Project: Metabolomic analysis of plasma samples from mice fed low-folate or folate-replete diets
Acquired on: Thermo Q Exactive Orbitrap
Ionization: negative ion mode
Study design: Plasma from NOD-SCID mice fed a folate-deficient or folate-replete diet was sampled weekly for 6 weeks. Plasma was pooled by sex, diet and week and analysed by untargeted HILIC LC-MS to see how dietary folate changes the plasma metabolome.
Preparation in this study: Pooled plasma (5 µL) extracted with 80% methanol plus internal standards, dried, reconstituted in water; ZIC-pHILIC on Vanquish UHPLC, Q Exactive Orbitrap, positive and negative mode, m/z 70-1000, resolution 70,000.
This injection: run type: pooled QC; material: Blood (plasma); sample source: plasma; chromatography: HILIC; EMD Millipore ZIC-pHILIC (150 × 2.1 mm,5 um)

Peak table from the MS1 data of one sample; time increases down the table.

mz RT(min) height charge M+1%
224.916 17.82 1.7e4 - -
350.871 17.84 9.5e4 - -
416.842 17.84 7.9e4 - -
377.984 17.84 6.5e4 - -
456.835 17.84 5.3e4 - -
394.852 17.84 5.1e4 - -
417.976 17.84 4.5e4 - -
312.901 17.84 3.9e4 - -
483.948 17.84 3.5e4 - -
418.867 17.84 3.1e4 - -
396.854 17.84 2.8e4 - -
352.895 17.84 2.7e4 - -
534.817 17.84 2.7e4 - -
426.861 17.84 2.5e4 - -
512.833 17.84 2.5e4 - -
556.798 17.84 2.4e4 - -
323.876 17.84 2.3e4 - -
355.879 17.84 2.3e4 - -
434.843 17.84 2.2e4 - -
378.874 17.84 1.8e4 - -
662.764 17.84 1.7e4 - -
184.962 17.84 1.7e4 - -
449.836 17.84 1.6e4 - -
450.830 17.84 1.5e4 - -
448.840 17.84 1.5e4 - -
434.857 17.86 6.7e4 - -
291.896 17.86 4.3e4 - -
474.849 17.86 3.8e4 - -
482.825 17.86 3.3e4 - -
319.887 17.86 2.6e4 - -
500.815 17.86 2.5e4 - -
523.941 17.86 2.1e4 - -
588.789 17.86 1.7e4 - -
331.895 17.88 6.1e4 - -
303.903 17.88 4.2e4 - -
562.801 17.88 2.8e4 - -
388.866 17.88 2.5e4 - -
589.913 17.88 2.5e4 - -
629.907 17.88 2.4e4 - -
425.847 17.88 2.1e4 - -
452.838 17.88 2.0e4 - -
530.819 17.88 1.8e4 - -
558.803 17.88 1.7e4 - -
384.877 17.90 1.1e5 - -
540.821 17.90 6.5e4 - -
351.891 17.90 5.0e4 - -
373.886 17.90 4.8e4 - -
397.860 17.90 4.5e4 - -
646.788 17.90 4.3e4 - -
522.807 17.90 4.0e4 - -
344.878 17.90 3.8e4 - -
364.874 17.90 3.7e4 - -
356.886 17.90 3.6e4 - -
523.822 17.90 3.6e4 - -
336.890 17.90 3.6e4 - -
450.843 17.90 3.4e4 - -
409.868 17.90 3.2e4 - -
488.830 17.90 3.1e4 - -
470.843 17.90 3.1e4 - -
609.791 17.90 2.4e4 - -
668.766 17.90 2.3e4 - -
858.718 17.90 1.7e4 - -
97.030 17.90 1.6e4 - -
912.688 17.90 1.6e4 - -
417.863 17.92 7.0e4 - -
620.787 17.92 4.1e4 - -
311.892 17.92 3.8e4 - -
495.836 17.92 3.6e4 - -
946.672 17.92 2.7e4 - -
568.816 17.92 2.7e4 - -
389.872 17.92 2.1e4 - -
477.837 17.92 1.6e4 - -
368.885 17.94 5.5e4 - -
91.639 17.94 3.8e4 - -
576.806 17.94 3.3e4 - -
462.850 17.94 3.2e4 - -
755.757 17.94 3.1e4 - -
587.799 17.94 3.1e4 - -
707.772 17.94 2.7e4 - -
503.824 17.94 2.6e4 - -
743.745 17.94 2.6e4 - -
796.729 17.94 2.4e4 - -
849.713 17.94 2.3e4 - -
621.799 17.94 2.1e4 - -
548.817 17.94 2.0e4 - -
428.853 17.94 1.8e4 - -
453.851 17.96 1.3e5 - -
348.889 17.96 6.1e4 - -
799.732 17.96 4.8e4 - -
726.751 17.96 3.7e4 - -
682.774 17.96 3.7e4 - -
614.804 17.96 2.8e4 - -
601.802 17.96 2.6e4 - -
806.724 17.96 1.7e4 - -
251.166 17.96 1.5e4 - -
970.689 17.98 6.2e4 - -
838.729 17.98 4.6e4 - -
82.975 17.98 4.4e4 - -
633.799 17.98 4.4e4 - -
932.699 17.98 3.7e4 - -
